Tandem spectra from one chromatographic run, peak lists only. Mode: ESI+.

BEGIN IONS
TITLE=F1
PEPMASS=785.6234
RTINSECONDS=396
86.0981 4
125.0005 8
184.0730 100
184.9620 5
185.0758 38
496.3356 2
497.3405 2
523.3558 2
602.5194 2
783.0632 19
END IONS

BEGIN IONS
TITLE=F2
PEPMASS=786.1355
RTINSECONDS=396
86.0981 2
125.0002 4
184.0732 100
185.0766 20
783.0642 3
END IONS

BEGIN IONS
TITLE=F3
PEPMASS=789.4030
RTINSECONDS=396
125.0005 6
184.0734 100
185.0753 26
186.0789 22
187.0798 17
188.0832 6
730.4828 7
731.5996 25
758.5568 39
759.5643 47
759.6019 5
773.6022 10
782.5737 5
784.5798 40
785.5800 52
785.6141 8
786.5914 26
787.5899 9
END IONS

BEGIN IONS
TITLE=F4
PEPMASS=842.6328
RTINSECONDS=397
184.0732 11
784.5807 100
842.6311 16
END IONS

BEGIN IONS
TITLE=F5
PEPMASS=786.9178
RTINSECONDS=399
86.0980 2
125.0003 4
184.0731 100
185.0764 45
186.0779 18
784.0601 8
784.5801 2
END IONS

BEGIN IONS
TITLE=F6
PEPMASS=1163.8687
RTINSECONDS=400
184.0733 11
731.6044 2
732.5988 1
753.5926 1
758.5635 49
759.5695 27
760.5720 2
766.5621 2
782.5800 1
783.5877 1
784.5798 100
785.5829 47
786.5794 3
786.6109 1
808.5754 1
809.5946 2
END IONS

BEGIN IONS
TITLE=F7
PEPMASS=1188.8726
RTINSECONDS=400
184.0725 10
758.5707 8
759.5701 6
766.5668 3
767.5765 2
772.5785 2
773.5887 2
783.5688 2
784.5784 100
785.5840 50
786.5880 4
792.5862 3
793.5840 2
806.5630 4
807.5559 3
808.5797 46
809.5856 26
810.5995 5
END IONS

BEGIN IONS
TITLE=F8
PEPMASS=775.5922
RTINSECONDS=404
184.0728 37
185.0758 11
186.0777 8
385.2723 90
386.2759 100
390.2756 44
391.2785 39
508.2804 5
509.2835 7
633.5225 4
634.5235 52
757.5282 6
773.0821 3
END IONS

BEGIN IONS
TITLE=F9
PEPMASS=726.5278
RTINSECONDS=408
204.1825 1
267.2870 1
330.2791 1
361.2718 7
362.2743 12
363.2775 10
364.2572 4
364.2773 1
365.2629 7
366.2624 3
440.3022 1
485.2814 1
486.2943 2
584.5053 2
585.4385 1
585.5182 32
708.5135 1
726.5334 100
END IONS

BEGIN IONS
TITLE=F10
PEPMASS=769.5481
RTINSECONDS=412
184.0733 49
185.0758 6
628.5348 2
760.5807 100
761.5843 69
767.1147 1
END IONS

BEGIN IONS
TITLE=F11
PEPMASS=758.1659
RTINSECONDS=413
86.0977 1
124.9997 3
184.0737 100
185.0760 1
739.6063 2
END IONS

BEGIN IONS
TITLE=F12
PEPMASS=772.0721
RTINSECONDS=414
124.9995 3
184.0733 100
185.0760 10
186.0794 2
478.3294 2
504.3400 3
577.5159 2
599.4974 7
600.4965 4
723.4838 8
724.4902 5
760.5807 60
761.5818 44
762.5886 4
764.5952 2
766.5764 4
769.1125 2
772.0642 11
END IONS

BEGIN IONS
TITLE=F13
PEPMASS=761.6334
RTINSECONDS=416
86.0980 3
125.0007 7
184.0731 100
184.9613 1
185.0759 45
496.3365 2
497.3422 3
505.3460 1
578.5211 2
759.1432 16
END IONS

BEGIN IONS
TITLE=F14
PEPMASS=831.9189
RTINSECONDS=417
184.0734 47
185.0765 4
648.5681 1
772.5583 1
773.5878 2
810.5971 100
811.6001 100
812.6025 14
END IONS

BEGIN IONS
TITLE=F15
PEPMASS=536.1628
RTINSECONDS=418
73.0467 2
147.0650 12
149.0439 6
207.0347 2
221.0858 7
223.0605 4
225.0414 2
265.0198 4
281.0499 86
299.0635 20
326.9649 14
341.0213 11
355.0732 2
359.0276 3
415.0382 30
503.1069 37
519.1372 27
536.1643 100
END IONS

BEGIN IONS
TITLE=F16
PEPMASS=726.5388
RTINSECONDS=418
266.2851 1
292.3010 1
305.2787 1
306.2825 1
337.2719 29
362.2757 1
363.2884 15
364.2609 6
390.2762 14
460.2831 3
486.2993 2
567.5245 1
585.5199 28
708.5324 2
726.5373 100
END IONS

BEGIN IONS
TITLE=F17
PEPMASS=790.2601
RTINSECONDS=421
124.9998 4
184.0724 100
185.0760 33
186.0773 25
187.0822 4
603.5292 3
776.5847 3
786.5952 24
787.6170 3
788.6057 3
END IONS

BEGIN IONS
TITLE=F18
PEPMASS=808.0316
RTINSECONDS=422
184.0730 46
185.0768 5
786.5952 81
787.5989 100
788.6009 28
END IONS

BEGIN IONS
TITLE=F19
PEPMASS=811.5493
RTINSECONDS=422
86.0977 3
124.9999 6
184.0724 100
185.0752 39
524.3671 2
525.3680 3
808.9897 14
END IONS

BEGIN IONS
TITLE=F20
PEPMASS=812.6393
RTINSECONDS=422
124.9999 3
184.0728 100
185.0759 39
186.0773 14
809.9904 6
END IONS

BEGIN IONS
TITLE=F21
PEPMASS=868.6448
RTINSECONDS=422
184.0730 11
810.5972 100
868.6486 16
END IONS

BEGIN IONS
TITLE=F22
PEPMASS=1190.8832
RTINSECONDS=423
184.0727 10
749.5081 4
760.5751 13
761.5786 8
774.5825 3
783.5779 2
784.5843 3
786.5907 100
787.5977 26
788.5904 2
808.5770 40
809.5808 21
810.5922 38
811.6004 13
812.6024 2
834.6010 4
835.5947 4
1190.8787 25
END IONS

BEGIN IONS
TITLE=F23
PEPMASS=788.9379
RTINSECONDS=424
86.0979 2
125.0002 5
184.0730 100
185.0764 51
186.0780 23
525.3736 1
526.3763 1
786.0697 11
END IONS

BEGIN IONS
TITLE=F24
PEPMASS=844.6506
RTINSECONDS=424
184.0736 12
786.5974 100
844.6450 19
END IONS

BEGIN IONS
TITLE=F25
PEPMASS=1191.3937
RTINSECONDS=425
184.0727 7
760.5794 2
786.5951 100
787.5985 11
788.6011 2
808.5797 6
809.5787 6
810.5938 52
811.5959 4
836.6088 2
1191.3824 5
END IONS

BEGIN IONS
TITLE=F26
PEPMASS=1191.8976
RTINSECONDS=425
184.0728 9
760.5791 2
786.5962 100
787.5963 51
788.6029 3
808.5819 3
809.5792 4
810.5937 52
811.5969 25
836.6122 2
837.6096 1
END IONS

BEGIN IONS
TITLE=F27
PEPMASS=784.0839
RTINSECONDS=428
86.0978 1
125.0004 2
184.0732 100
185.0766 5
600.5018 1
628.5352 1
758.5717 1
760.5782 2
761.5859 5
762.5884 6
763.5953 4
765.6266 2
781.1097 2
782.5618 1
END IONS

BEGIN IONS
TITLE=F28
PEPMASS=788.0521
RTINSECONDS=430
86.0980 2
125.0003 5
184.0730 100
185.0763 27
525.3724 1
785.0653 7
END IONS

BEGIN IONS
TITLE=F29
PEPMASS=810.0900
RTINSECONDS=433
86.0977 1
124.9996 2
184.0731 100
185.0765 1
604.5309 1
626.5173 6
750.5092 7
786.5959 4
787.5988 4
788.6051 2
791.6403 2
808.5798 4
810.0844 2
END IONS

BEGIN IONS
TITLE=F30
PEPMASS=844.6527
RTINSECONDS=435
184.0732 12
786.5970 100
844.6403 25
END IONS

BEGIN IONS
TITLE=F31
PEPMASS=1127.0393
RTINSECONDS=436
534.5255 3
552.5443 1
574.5123 64
575.0533 1
575.5183 82
622.5956 1
640.6151 4
786.5874 1
787.6109 2
810.5921 3
812.6062 4
813.6115 1
814.6374 2
834.6008 1
837.6289 2
851.0902 2
1109.7350 2
1127.0374 100
END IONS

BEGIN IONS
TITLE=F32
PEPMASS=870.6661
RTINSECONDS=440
184.0735 10
812.6126 100
870.6600 19
END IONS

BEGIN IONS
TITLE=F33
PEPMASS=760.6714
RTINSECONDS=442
86.0979 1
124.9998 3
184.0731 100
185.0763 25
742.6251 7
758.1938 5
END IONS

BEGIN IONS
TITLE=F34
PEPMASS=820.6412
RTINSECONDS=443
184.0736 100
762.5969 78
817.9864 3
END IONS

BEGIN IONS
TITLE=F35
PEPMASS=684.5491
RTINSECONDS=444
131.0860 3
145.1034 3
213.1643 3
215.1776 2
295.2372 5
313.2474 9
335.2621 2
337.2719 29
339.2974 3
355.0599 5
387.2853 27
429.0994 3
624.2884 2
643.2881 7
649.5098 43
649.5326 15
667.5242 66
684.5549 100
END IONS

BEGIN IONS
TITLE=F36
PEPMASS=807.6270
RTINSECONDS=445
184.0733 11
185.0756 1
624.5658 11
748.5568 15
762.6051 1
785.6547 1
786.5889 1
787.6005 1
807.6221 100
END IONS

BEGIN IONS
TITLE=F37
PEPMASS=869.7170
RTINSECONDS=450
184.0732 15
810.5923 1
811.5894 5
811.6637 100
869.7159 12
END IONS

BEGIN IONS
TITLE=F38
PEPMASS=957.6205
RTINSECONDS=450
184.0732 8
762.5934 13
763.5986 100
899.6717 1
957.6248 29
END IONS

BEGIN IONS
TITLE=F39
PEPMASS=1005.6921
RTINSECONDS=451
184.0730 11
810.5975 1
811.6624 100
1005.6884 20
END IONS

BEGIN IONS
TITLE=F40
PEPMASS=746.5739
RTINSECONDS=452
184.0732 98
605.5482 100
END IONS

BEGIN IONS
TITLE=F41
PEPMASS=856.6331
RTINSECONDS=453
184.0727 12
673.5140 1
797.6182 1
798.6263 15
856.6387 100
END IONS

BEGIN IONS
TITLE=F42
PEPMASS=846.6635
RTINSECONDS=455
184.0731 12
788.6113 100
END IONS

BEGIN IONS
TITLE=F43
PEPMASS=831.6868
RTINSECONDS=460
184.0734 27
772.6097 1
773.6439 48
813.6730 1
831.6888 100
END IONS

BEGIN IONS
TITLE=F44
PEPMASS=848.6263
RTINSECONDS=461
184.0736 100
789.6132 13
790.6171 92
END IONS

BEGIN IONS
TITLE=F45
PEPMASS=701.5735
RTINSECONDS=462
59.0633 17
184.0727 5
439.2015 1
439.2141 1
495.2639 13
538.4838 1
551.3272 11
607.3691 1
607.4065 6
701.5784 100
END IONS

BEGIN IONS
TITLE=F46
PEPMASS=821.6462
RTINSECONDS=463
184.0738 3
638.5817 9
761.4153 1
762.5723 20
763.5995 12
821.6422 100
END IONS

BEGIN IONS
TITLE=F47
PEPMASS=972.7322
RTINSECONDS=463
184.0789 2
264.2690 14
600.5996 2
612.6136 9
612.6403 1
630.6117 71
638.5764 5
647.9887 1
648.6247 15
762.5412 1
762.5826 3
777.6152 1
792.6676 3
912.5740 1
954.7170 88
955.5838 3
972.7232 100
END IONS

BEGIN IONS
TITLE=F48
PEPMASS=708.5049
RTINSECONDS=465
439.2034 4
495.2633 19
551.3178 12
551.3370 9
575.5170 2
607.3868 31
651.2156 3
663.4494 66
667.2316 19
706.2267 1
708.5059 100
END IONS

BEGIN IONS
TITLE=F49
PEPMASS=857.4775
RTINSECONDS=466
116.9680 1
184.0729 21
195.0357 27
798.6314 3
799.6596 100
857.4765 62
END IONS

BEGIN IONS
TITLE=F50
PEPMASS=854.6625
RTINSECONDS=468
184.0724 13
616.5693 1
616.6091 1
692.6324 1
778.6537 5
794.0463 2
794.6102 3
795.5364 3
795.6022 1
796.6173 100
796.6847 2
854.6686 67
END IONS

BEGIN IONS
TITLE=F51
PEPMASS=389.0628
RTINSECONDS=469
116.9686 24
134.9788 3
152.9904 1
195.0363 100
371.0539 18
389.0653 6
END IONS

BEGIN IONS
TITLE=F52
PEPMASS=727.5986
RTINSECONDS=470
59.0630 22
412.3061 2
533.3669 9
686.4050 5
686.4235 3
686.4484 9
709.6125 31
727.5919 100
END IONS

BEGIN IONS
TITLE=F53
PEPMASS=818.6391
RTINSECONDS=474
184.0730 19
185.0770 2
186.0776 2
759.5211 2
759.5655 1
760.5804 100
762.5775 1
799.6632 2
800.6678 1
813.6736 1
814.6765 1
818.6439 74
END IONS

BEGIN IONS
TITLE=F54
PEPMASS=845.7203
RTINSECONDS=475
184.0735 17
787.5903 3
787.6635 100
845.7122 15
END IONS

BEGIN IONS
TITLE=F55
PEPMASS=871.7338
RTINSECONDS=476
184.0736 14
813.6047 1
813.6790 100
871.7314 14
END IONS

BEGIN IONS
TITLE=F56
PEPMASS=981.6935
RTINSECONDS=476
184.0735 11
787.6630 100
981.6891 21
END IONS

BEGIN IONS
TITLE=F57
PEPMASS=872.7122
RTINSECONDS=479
184.0728 14
185.0761 2
813.6786 6
814.6813 100
END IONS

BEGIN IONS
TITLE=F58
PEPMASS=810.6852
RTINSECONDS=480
184.0731 59
264.2681 23
612.6034 11
626.5812 8
627.5831 49
630.6149 42
648.6243 6
750.5722 11
751.5761 100
792.6647 95
END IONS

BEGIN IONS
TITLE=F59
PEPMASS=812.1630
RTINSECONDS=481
184.0731 100
264.2667 7
626.5810 10
627.5876 10
628.5878 11
631.6163 10
652.5973 11
750.5688 14
751.5757 11
752.5762 18
776.5796 12
787.6624 44
788.6620 27
788.6907 6
793.6683 41
809.6470 64
810.6490 56
812.1592 33
END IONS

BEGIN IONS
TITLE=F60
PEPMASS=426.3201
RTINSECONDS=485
86.1040 1
101.0622 6
104.1103 1
162.9471 8
180.9603 1
184.0828 1
222.0213 2
240.0261 3
262.2534 5
264.2685 4
308.2101 1
373.3897 2
391.2155 1
391.3207 2
408.3821 2
409.2803 10
417.3145 14
426.3176 100
END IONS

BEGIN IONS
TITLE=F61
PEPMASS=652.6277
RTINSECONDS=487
59.0626 14
236.2241 3
339.2925 17
576.5652 3
603.5210 2
603.5435 1
634.6092 9
634.6249 2
652.6251 100
END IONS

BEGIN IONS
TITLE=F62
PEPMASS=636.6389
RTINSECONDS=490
59.0637 11
264.2676 5
282.2823 3
299.3033 1
337.2688 6
339.2917 12
340.3622 1
365.3054 2
560.5870 2
601.5156 20
618.5965 9
618.6330 1
619.6028 1
636.6356 100
END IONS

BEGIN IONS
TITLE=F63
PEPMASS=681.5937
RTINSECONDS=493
59.0635 6
59.0714 1
439.1998 2
440.2060 2
495.2648 9
496.2599 6
496.2812 3
552.3329 15
607.3965 2
608.3697 3
608.3992 33
610.4116 1
664.4540 100
681.5992 26
END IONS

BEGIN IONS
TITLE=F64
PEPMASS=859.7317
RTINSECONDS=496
184.0739 15
783.6616 1
801.6777 100
859.7281 16
END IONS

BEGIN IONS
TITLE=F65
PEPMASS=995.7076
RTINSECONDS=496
184.0738 12
801.6782 100
995.7098 24
END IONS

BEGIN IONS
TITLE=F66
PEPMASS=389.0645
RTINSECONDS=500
116.9681 25
134.9782 3
152.9894 2
195.0362 100
329.0072 1
371.0534 21
389.0647 6
END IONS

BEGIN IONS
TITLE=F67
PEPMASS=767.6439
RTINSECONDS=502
59.0638 6
184.0728 14
185.0780 4
308.2952 2
468.3772 2
494.3967 2
508.3976 2
577.5177 2
708.4879 1
708.5300 2
749.5332 1
750.5749 5
750.6135 1
765.1599 1
765.1990 3
767.6448 100
END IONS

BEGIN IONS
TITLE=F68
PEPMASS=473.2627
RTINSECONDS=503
59.0631 18
116.9696 1
134.9780 1
195.0349 16
237.0831 10
279.0920 12
314.2191 1
390.9610 2
413.3173 4
473.2637 100
END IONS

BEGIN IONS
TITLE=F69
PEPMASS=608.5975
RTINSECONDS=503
195.0309 1
224.2367 2
236.2377 28
250.2484 8
254.2476 6
264.2719 5
268.2530 3
528.4327 1
560.5621 2
572.5487 2
572.5789 13
590.5821 100
608.5931 36
END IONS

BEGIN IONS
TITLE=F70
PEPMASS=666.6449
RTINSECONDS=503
59.0629 4
59.0741 1
282.2691 1
300.2849 1
311.2923 9
311.3138 1
369.3187 1
369.3474 3
408.3825 1
590.5948 1
621.3151 2
630.6052 3
631.5604 13
648.6011 4
648.6397 13
649.5470 2
649.6299 1
666.6384 100
END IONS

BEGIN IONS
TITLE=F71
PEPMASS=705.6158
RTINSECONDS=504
59.0622 50
184.0712 100
185.0739 41
186.0743 5
374.0994 13
386.3549 21
623.3508 35
642.6085 97
END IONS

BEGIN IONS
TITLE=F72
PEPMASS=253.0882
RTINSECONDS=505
59.0633 43
88.9380 2
114.9518 2
116.9684 66
134.9774 4
152.9889 3
195.0359 100
253.0896 13
END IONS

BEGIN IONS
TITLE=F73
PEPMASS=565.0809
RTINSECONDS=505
116.9674 3
195.0350 23
237.0847 2
268.9490 3
310.9977 5
329.0062 13
353.0458 2
371.0540 100
565.0783 8
END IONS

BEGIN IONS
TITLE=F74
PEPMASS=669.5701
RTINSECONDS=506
59.0630 100
149.0174 7
195.0359 18
END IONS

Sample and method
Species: Homo sapiens
Clinical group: stopped therapy within 6 months due to arthralgia
Material: serum
Treatment: aromatase inhibitor therapy
Time: 3 months
Method: positive mode
Data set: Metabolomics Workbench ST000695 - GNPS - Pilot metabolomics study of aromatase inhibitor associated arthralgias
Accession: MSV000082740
